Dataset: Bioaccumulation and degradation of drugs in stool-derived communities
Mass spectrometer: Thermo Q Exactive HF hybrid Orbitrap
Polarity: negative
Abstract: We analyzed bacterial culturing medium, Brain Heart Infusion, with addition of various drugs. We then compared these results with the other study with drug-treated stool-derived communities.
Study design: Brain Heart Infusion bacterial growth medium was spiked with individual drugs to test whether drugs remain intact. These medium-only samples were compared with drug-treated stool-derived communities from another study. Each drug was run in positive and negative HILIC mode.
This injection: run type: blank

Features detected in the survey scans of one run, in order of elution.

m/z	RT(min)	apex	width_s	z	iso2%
413.328	0.40	3.0e5	1	-	-
502.224	0.40	2.8e5	1	-	-
695.566	0.40	2.7e5	1	-	-
283.119	0.41	2.4e6	2	-	-
255.197	0.41	1.5e6	2	-	-
283.192	0.41	1.4e6	2	-	-
299.114	0.41	1.1e6	2	1	-
311.223	0.41	1.1e6	2	-	-
375.276	0.41	9.7e5	2	1	-
299.259	0.41	9.5e5	2	-	-
297.207	0.41	7.5e5	2	-	-
355.286	0.41	6.5e5	2	-	-
371.281	0.41	5.4e5	2	-	-
425.328	0.41	5.3e5	2	-	-
411.349	0.41	3.8e5	2	-	-
397.333	0.41	3.4e5	1	-	-
369.265	0.41	3.3e5	2	-	-
367.249	0.41	3.1e5	1	-	-
213.149	0.41	1.9e6	2	-	-
253.145	0.41	1.6e6	2	-	-
241.145	0.41	1.6e6	2	-	-
239.093	0.41	1.2e6	2	-	-
313.239	0.41	1.0e6	2	-	-
341.234	0.41	9.1e5	2	-	-
269.176	0.41	8.5e5	2	-	-
329.234	0.41	8.0e5	2	-	-
185.045	0.41	7.9e5	2	-	-
343.177	0.41	7.4e5	2	-	-
383.281	0.41	7.3e5	2	-	-
327.254	0.41	7.1e5	2	-	-
255.160	0.41	6.9e5	2	-	-
309.171	0.41	6.4e5	1	-	-
369.301	0.41	6.0e5	2	-	-
419.193	0.41	5.9e5	2	-	-
403.198	0.41	5.4e5	2	-	-
325.202	0.41	5.1e5	2	-	-
271.228	0.41	4.7e5	2	-	-
285.171	0.41	4.6e5	2	-	-
327.218	0.41	4.4e5	2	-	-
373.187	0.41	4.3e5	2	-	-
